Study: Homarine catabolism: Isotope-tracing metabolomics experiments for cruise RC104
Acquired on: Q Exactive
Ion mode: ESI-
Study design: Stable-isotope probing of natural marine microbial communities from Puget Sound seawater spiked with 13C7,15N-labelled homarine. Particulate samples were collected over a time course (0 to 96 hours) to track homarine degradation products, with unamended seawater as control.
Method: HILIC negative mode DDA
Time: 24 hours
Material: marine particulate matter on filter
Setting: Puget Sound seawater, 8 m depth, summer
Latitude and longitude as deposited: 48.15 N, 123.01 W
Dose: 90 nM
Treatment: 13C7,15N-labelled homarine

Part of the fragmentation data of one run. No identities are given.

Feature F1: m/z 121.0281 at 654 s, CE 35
| m/z | rel. int. |
|---|---|
| 121.0282 | 100 |
| 93.0333 | 48 |
| 65.9973 | 34 |
| 79.0165 | 18 |
| 78.9642 | 17 |

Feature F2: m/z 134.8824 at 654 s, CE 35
| m/z | rel. int. |
|---|---|
| 134.8826 | 100 |
| 75.0076 | 17 |
| 59.0127 | 2 |
| 72.9919 | 2 |
| 89.0232 | 2 |
| 99.9246 | 1 |
| 71.0127 | 1 |

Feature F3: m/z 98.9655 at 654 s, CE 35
| m/z | rel. int. |
|---|---|
| 73.1941 | 100 |
| 64.7249 | 99 |
| 70.2142 | 95 |
| 75.7527 | 93 |
| 67.2335 | 88 |
| 63.3004 | 86 |
| 55.2221 | 84 |
| 58.4764 | 83 |

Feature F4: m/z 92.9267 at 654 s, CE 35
| m/z | rel. int. |
|---|---|
| 92.9267 | 100 |
| 65.0134 | 2 |
| 86.0957 | 2 |
| 73.0527 | 2 |
| 73.0944 | 2 |

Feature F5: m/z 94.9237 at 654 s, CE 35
| m/z | rel. int. |
|---|---|
| 76.9688 | 100 |
| 94.9238 | 7 |

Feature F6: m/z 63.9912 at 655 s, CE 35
| m/z | rel. int. |
|---|---|
| 63.9914 | 100 |
| 63.9612 | 1 |

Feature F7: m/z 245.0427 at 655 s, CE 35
| m/z | rel. int. |
|---|---|
| 245.0428 | 100 |
| 152.9948 | 85 |
| 78.9578 | 57 |
| 171.0055 | 38 |
| 96.9683 | 5 |
| 128.8910 | 3 |
| 132.8852 | 2 |
| 186.8820 | 2 |

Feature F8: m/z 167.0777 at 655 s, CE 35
| m/z | rel. int. |
|---|---|
| 149.0671 | 100 |
| 132.8667 | 98 |
| 122.0843 | 82 |
| 80.9639 | 39 |
| 167.0778 | 27 |
| 79.9561 | 3 |
| 124.0139 | 3 |
| 120.0688 | 2 |

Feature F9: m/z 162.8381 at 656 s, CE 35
| m/z | rel. int. |
|---|---|
| 162.8381 | 100 |
| 121.0508 | 2 |
| 119.0490 | 1 |
| 136.0498 | 1 |
| 82.0397 | 1 |
| 118.9910 | 1 |

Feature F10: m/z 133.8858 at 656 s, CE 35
| m/z | rel. int. |
|---|---|
| 133.8859 | 100 |
| 107.0237 | 1 |
| 65.0133 | 1 |
| 127.9387 | 1 |
| 74.9152 | 1 |
| 85.0599 | 1 |

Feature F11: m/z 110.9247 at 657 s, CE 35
| m/z | rel. int. |
|---|---|
| 110.9248 | 100 |
| 68.0128 | 1 |
| 83.9823 | 1 |

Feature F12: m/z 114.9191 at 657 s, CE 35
| m/z | rel. int. |
|---|---|
| 114.9191 | 100 |
| 71.0126 | 46 |
| 71.0490 | 3 |
| 86.8915 | 2 |
| 73.0395 | 2 |
| 78.0245 | 2 |
| 112.9215 | 2 |
| 64.0720 | 2 |
| 53.8957 | 2 |
| 74.9846 | 2 |
| 65.0121 | 1 |
| 69.0513 | 1 |

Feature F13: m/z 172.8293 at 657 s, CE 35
| m/z | rel. int. |
|---|---|
| 172.8298 | 100 |
| 154.9464 | 23 |
| 112.9219 | 12 |
| 114.9192 | 10 |
| 136.8617 | 7 |
| 111.0804 | 6 |
| 132.0556 | 4 |
| 129.0547 | 3 |
| 78.9177 | 3 |
| 138.8591 | 3 |
| 91.0289 | 3 |
| 111.0551 | 2 |
| 146.0348 | 2 |
| 57.0333 | 2 |
| 94.9795 | 1 |
| 129.0911 | 1 |
| 78.9482 | 1 |
| 127.1117 | 1 |

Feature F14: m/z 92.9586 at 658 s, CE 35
| m/z | rel. int. |
|---|---|
| 92.9587 | 100 |
| 65.0132 | 11 |
| 73.0103 | 10 |
| 70.0857 | 6 |
| 65.8914 | 6 |
| 70.0880 | 5 |
| 51.9251 | 5 |
| 70.0635 | 5 |

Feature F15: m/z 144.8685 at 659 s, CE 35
| m/z | rel. int. |
|---|---|
| 144.8686 | 100 |
| 118.0399 | 6 |
| 101.0595 | 2 |
| 83.0489 | 2 |
| 112.0464 | 1 |

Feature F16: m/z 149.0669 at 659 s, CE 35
| m/z | rel. int. |
|---|---|
| 149.0669 | 100 |
| 74.9925 | 65 |
| 59.0126 | 49 |
| 101.0234 | 20 |
| 127.9605 | 18 |
| 72.9044 | 17 |
| 62.9639 | 16 |
| 61.9319 | 15 |

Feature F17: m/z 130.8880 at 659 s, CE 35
| m/z | rel. int. |
|---|---|
| 130.8881 | 100 |
| 131.0351 | 1 |

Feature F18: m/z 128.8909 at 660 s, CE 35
| m/z | rel. int. |
|---|---|
| 128.8910 | 100 |

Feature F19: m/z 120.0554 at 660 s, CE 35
| m/z | rel. int. |
|---|---|
| 120.0556 | 100 |
| 61.9871 | 51 |
| 65.0132 | 8 |
| 65.0242 | 5 |
| 58.0901 | 5 |
| 63.9757 | 5 |
| 88.8850 | 5 |
| 93.9198 | 5 |
| 105.0314 | 5 |
| 79.9658 | 4 |
| 70.0380 | 4 |

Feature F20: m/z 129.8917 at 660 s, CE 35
| m/z | rel. int. |
|---|---|
| 129.8918 | 100 |
| 65.0132 | 1 |
| 89.0132 | 1 |

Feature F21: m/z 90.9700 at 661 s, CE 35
| m/z | rel. int. |
|---|---|
| 90.9701 | 100 |
| 74.9895 | 10 |
| 50.0024 | 4 |
| 75.9609 | 1 |
| 76.9636 | 1 |
| 60.9285 | 1 |

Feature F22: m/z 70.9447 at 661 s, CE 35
| m/z | rel. int. |
|---|---|
| 70.9448 | 100 |
| 69.2586 | 7 |
| 66.3863 | 6 |
| 63.7670 | 6 |
| 55.1209 | 6 |
| 61.6406 | 5 |
| 59.0139 | 5 |
| 59.6831 | 5 |

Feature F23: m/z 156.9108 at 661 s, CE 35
| m/z | rel. int. |
|---|---|
| 61.9871 | 100 |
| 156.9110 | 40 |
| 93.0527 | 9 |
| 113.0196 | 7 |
| 130.0399 | 3 |

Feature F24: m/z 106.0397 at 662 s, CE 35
| m/z | rel. int. |
|---|---|
| 106.0398 | 100 |
| 65.0133 | 14 |
| 64.0180 | 9 |
| 59.9952 | 2 |

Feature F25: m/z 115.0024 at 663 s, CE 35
| m/z | rel. int. |
|---|---|
| 71.0126 | 100 |
| 115.0024 | 8 |
| 71.0490 | 3 |

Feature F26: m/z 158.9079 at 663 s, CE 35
| m/z | rel. int. |
|---|---|
| 61.9871 | 100 |
| 158.9081 | 51 |
| 78.9176 | 6 |
| 115.0753 | 3 |
| 62.9841 | 3 |
| 106.0398 | 2 |
| 132.0556 | 2 |

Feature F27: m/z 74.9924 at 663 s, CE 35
| m/z | rel. int. |
|---|---|
| 74.9925 | 100 |
| 59.9661 | 1 |

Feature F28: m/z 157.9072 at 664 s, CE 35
| m/z | rel. int. |
|---|---|
| 61.9871 | 100 |
| 157.9073 | 69 |

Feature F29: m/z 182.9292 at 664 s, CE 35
| m/z | rel. int. |
|---|---|
| 61.9871 | 100 |
| 182.9293 | 48 |

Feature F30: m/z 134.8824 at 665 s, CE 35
| m/z | rel. int. |
|---|---|
| 134.8825 | 100 |
| 75.0075 | 11 |
| 99.9245 | 2 |

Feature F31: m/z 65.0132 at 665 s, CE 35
| m/z | rel. int. |
|---|---|
| 65.0133 | 100 |
| 60.1792 | 1 |

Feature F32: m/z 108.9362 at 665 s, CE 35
| m/z | rel. int. |
|---|---|
| 67.0289 | 100 |
| 82.0287 | 23 |
| 108.9363 | 17 |
| 68.0129 | 12 |
| 58.0286 | 11 |
| 50.0024 | 5 |
| 64.0181 | 5 |
| 79.0287 | 4 |

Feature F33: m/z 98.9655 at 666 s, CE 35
| m/z | rel. int. |
|---|---|
| 60.9919 | 100 |
| 68.2462 | 71 |
| 76.8801 | 70 |
| 82.7686 | 68 |
| 73.4161 | 67 |
| 75.5415 | 67 |
| 70.2177 | 66 |

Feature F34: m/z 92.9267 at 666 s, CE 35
| m/z | rel. int. |
|---|---|
| 92.9268 | 100 |
| 73.0103 | 5 |
| 65.0133 | 5 |
| 72.9948 | 2 |
| 69.9606 | 2 |

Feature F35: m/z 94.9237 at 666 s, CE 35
| m/z | rel. int. |
|---|---|
| 76.9688 | 100 |
| 94.9238 | 4 |

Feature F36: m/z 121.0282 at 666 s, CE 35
| m/z | rel. int. |
|---|---|
| 121.0284 | 100 |
| 93.0333 | 53 |
| 65.9972 | 24 |
| 61.9871 | 16 |
| 59.9938 | 15 |

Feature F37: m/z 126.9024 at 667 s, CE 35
| m/z | rel. int. |
|---|---|
| 126.9025 | 100 |
| 79.9561 | 6 |
| 72.0752 | 4 |
| 87.9327 | 3 |
| 69.1022 | 3 |

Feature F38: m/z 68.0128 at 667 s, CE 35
| m/z | rel. int. |
|---|---|
| 68.0130 | 100 |
| 50.0024 | 35 |
| 63.5744 | 3 |
| 59.0705 | 2 |

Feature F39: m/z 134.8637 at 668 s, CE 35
| m/z | rel. int. |
|---|---|
| 134.8642 | 100 |
| 75.0075 | 1 |
| 99.9244 | 1 |

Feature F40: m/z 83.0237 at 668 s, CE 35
| m/z | rel. int. |
|---|---|
| 83.0238 | 100 |
| 66.9580 | 2 |

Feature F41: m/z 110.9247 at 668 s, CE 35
| m/z | rel. int. |
|---|---|
| 110.9248 | 100 |
| 68.0129 | 1 |
| 72.8936 | 1 |
| 66.9469 | 1 |
| 104.0952 | 1 |

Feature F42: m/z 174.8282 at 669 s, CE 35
| m/z | rel. int. |
|---|---|
| 174.8276 | 100 |
| 148.9609 | 10 |
| 115.0389 | 4 |
| 114.9191 | 3 |
| 90.9701 | 2 |
| 85.0646 | 2 |
| 113.0597 | 2 |
| 134.0351 | 2 |
| 80.9157 | 2 |
| 133.0397 | 2 |
| 87.0074 | 2 |
| 91.0390 | 1 |
| 72.0899 | 1 |
| 78.9176 | 1 |
| 133.9667 | 1 |
| 65.0132 | 1 |
| 69.0416 | 1 |
| 127.8572 | 1 |

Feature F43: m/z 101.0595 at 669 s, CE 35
| m/z | rel. int. |
|---|---|
| 101.0595 | 100 |
| 74.9926 | 18 |
| 60.9919 | 10 |
| 58.0285 | 9 |
| 57.0334 | 7 |
| 84.9501 | 7 |

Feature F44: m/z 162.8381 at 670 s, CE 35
| m/z | rel. int. |
|---|---|
| 162.8382 | 100 |
| 121.0508 | 1 |
| 59.0126 | 1 |

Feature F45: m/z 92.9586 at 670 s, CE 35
| m/z | rel. int. |
|---|---|
| 92.9586 | 100 |
| 65.0133 | 12 |
| 73.0102 | 11 |
| 74.9895 | 8 |
| 65.0385 | 6 |
| 65.9972 | 5 |
| 90.9704 | 4 |
| 82.9112 | 4 |
| 70.0550 | 4 |
| 50.9677 | 4 |

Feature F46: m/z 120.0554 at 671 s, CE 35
| m/z | rel. int. |
|---|---|
| 120.0556 | 100 |
| 61.9871 | 80 |
| 65.0133 | 5 |
| 79.0289 | 4 |
| 105.0323 | 3 |
| 61.0904 | 3 |
| 53.0586 | 3 |
| 103.8693 | 3 |
| 97.9223 | 3 |

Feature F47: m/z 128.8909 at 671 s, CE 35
| m/z | rel. int. |
|---|---|
| 128.8910 | 100 |
| 85.0282 | 9 |
| 85.8689 | 1 |

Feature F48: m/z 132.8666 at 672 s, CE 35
| m/z | rel. int. |
|---|---|
| 132.8667 | 100 |
| 74.9925 | 3 |
| 93.0001 | 3 |
| 74.9896 | 1 |

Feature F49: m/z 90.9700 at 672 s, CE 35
| m/z | rel. int. |
|---|---|
| 90.9701 | 100 |
| 74.9895 | 9 |
| 50.0024 | 3 |
| 59.9660 | 1 |
| 79.9182 | 1 |
| 59.0159 | 1 |

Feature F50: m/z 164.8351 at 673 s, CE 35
| m/z | rel. int. |
|---|---|
| 164.8352 | 100 |
| 121.0283 | 17 |
| 149.0086 | 3 |
| 72.9918 | 2 |
| 90.9700 | 2 |
| 82.0397 | 1 |
| 75.0074 | 1 |
| 61.9870 | 1 |
| 153.9709 | 1 |

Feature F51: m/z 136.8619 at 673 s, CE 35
| m/z | rel. int. |
|---|---|
| 136.8617 | 100 |
| 93.0332 | 1 |
| 99.9244 | 1 |
| 65.9973 | 1 |
| 109.0397 | 1 |
| 72.0373 | 1 |

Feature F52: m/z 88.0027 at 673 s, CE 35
| m/z | rel. int. |
|---|---|
| 88.0028 | 100 |
| 72.2500 | 20 |
| 82.7979 | 19 |
| 75.4958 | 16 |
| 75.5951 | 16 |
| 70.2751 | 16 |
| 72.3768 | 15 |

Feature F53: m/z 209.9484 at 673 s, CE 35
| m/z | rel. int. |
|---|---|
| 61.9871 | 100 |
| 209.9494 | 50 |
| 141.0005 | 8 |
| 156.0115 | 5 |
| 151.9505 | 3 |
| 63.9611 | 2 |

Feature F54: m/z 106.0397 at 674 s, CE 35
| m/z | rel. int. |
|---|---|
| 106.0398 | 100 |
| 65.0133 | 15 |
| 64.0180 | 11 |
| 59.9953 | 2 |
| 103.9188 | 1 |
| 67.0551 | 1 |
| 73.0798 | 1 |
| 72.9921 | 1 |
| 60.0557 | 1 |

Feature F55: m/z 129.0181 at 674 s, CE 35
| m/z | rel. int. |
|---|---|
| 85.0282 | 100 |
| 129.0180 | 10 |
| 79.9560 | 6 |
| 70.0665 | 4 |
| 79.0314 | 4 |
| 83.1010 | 4 |
| 127.0807 | 3 |
| 57.9933 | 3 |

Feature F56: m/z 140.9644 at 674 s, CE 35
| m/z | rel. int. |
|---|---|
| 74.9925 | 100 |
| 63.9612 | 7 |

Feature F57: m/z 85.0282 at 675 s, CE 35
| m/z | rel. int. |
|---|---|
| 85.0282 | 100 |
| 67.2495 | 10 |
| 61.6342 | 10 |
| 75.4300 | 9 |
| 70.8292 | 8 |
| 63.7326 | 8 |
| 60.2187 | 8 |
| 61.1680 | 8 |
| 62.1087 | 7 |

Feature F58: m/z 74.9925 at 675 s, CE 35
| m/z | rel. int. |
|---|---|
| 74.9925 | 100 |

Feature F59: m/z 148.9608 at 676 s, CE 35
| m/z | rel. int. |
|---|---|
| 148.9608 | 100 |
| 74.9925 | 59 |
| 75.9934 | 2 |
| 106.0396 | 2 |
| 90.9701 | 1 |

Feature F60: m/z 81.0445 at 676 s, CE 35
| m/z | rel. int. |
|---|---|
| 81.0445 | 100 |
| 65.0133 | 19 |
| 64.0180 | 4 |

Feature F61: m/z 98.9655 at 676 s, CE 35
| m/z | rel. int. |
|---|---|
| 79.0608 | 100 |
| 60.9919 | 90 |
| 91.0384 | 79 |
| 84.0014 | 76 |

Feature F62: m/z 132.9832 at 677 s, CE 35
| m/z | rel. int. |
|---|---|
| 132.9833 | 100 |
| 74.9926 | 8 |
| 93.0001 | 5 |
| 106.0400 | 1 |
| 65.0133 | 1 |
| 91.0289 | 1 |
| 74.9896 | 1 |
| 92.0321 | 1 |
| 82.0399 | 1 |

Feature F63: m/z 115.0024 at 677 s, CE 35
| m/z | rel. int. |
|---|---|
| 71.0126 | 100 |
| 115.0023 | 9 |
| 59.0126 | 8 |
| 74.9926 | 8 |
| 71.0491 | 3 |

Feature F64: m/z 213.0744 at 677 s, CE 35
| m/z | rel. int. |
|---|---|
| 213.0781 | 100 |
| 64.9691 | 21 |
| 149.1156 | 12 |
| 63.9612 | 10 |
| 147.0999 | 7 |
| 142.0042 | 5 |
| 141.0006 | 4 |
| 93.0528 | 3 |
| 92.0493 | 2 |
| 136.0429 | 2 |
| 157.0153 | 2 |
| 137.0463 | 2 |
| 156.0116 | 2 |
| 65.9685 | 2 |
| 148.1122 | 1 |
| 66.9649 | 1 |
| 146.0968 | 1 |

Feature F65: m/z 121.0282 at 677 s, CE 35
| m/z | rel. int. |
|---|---|
| 121.0284 | 100 |
| 93.0335 | 53 |
| 65.9974 | 32 |
| 94.9916 | 16 |
| 63.9661 | 13 |
| 75.9887 | 12 |
| 61.9872 | 11 |
| 99.9739 | 10 |

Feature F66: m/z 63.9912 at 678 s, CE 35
| m/z | rel. int. |
|---|---|
| 63.9913 | 100 |
| 63.9994 | 15 |
| 63.9612 | 2 |

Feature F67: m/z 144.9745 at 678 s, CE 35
| m/z | rel. int. |
|---|---|
| 118.0398 | 100 |
| 101.0595 | 34 |
| 83.0490 | 20 |
| 77.0133 | 11 |
| 107.8937 | 8 |
| 57.0414 | 8 |

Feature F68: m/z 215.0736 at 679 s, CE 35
| m/z | rel. int. |
|---|---|
| 215.0735 | 100 |
| 66.9648 | 21 |
| 148.9609 | 17 |
| 149.1155 | 14 |
| 65.9570 | 10 |
| 147.0998 | 8 |
| 143.9997 | 4 |
| 174.9401 | 4 |
| 142.9964 | 4 |
| 93.0525 | 4 |
| 144.0077 | 3 |
| 132.9832 | 3 |
| 138.0385 | 3 |
| 92.0493 | 2 |
| 192.9512 | 2 |
| 159.0107 | 2 |
| 74.9925 | 2 |
| 139.0420 | 2 |

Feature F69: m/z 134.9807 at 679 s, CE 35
| m/z | rel. int. |
|---|---|
| 134.9807 | 100 |
| 74.9925 | 6 |
| 76.9901 | 5 |
| 132.9832 | 3 |
| 75.0075 | 3 |
| 107.0490 | 2 |
| 92.0241 | 2 |
| 90.9028 | 1 |
| 126.9986 | 1 |

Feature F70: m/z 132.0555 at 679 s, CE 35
| m/z | rel. int. |
|---|---|
| 91.0289 | 100 |
| 132.0556 | 97 |
| 67.0289 | 73 |
| 74.9925 | 35 |
| 105.0448 | 35 |
| 81.0446 | 18 |
| 93.0000 | 10 |
| 65.0133 | 9 |
| 64.0181 | 9 |
| 68.9996 | 8 |
| 50.0579 | 7 |

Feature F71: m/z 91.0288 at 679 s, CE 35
| m/z | rel. int. |
|---|---|
| 91.0289 | 100 |
| 74.9895 | 83 |
| 50.0024 | 19 |
| 59.9661 | 8 |

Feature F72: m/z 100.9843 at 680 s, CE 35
| m/z | rel. int. |
|---|---|
| 74.9925 | 100 |
| 56.9946 | 45 |
| 58.0286 | 29 |
| 60.9919 | 19 |
| 57.0333 | 14 |
| 65.0623 | 12 |
| 92.1058 | 10 |

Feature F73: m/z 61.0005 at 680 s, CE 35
| m/z | rel. int. |
|---|---|
| 60.9918 | 100 |

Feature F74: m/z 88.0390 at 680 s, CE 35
| m/z | rel. int. |
|---|---|
| 88.0391 | 100 |
| 66.0744 | 2 |
| 63.9854 | 2 |
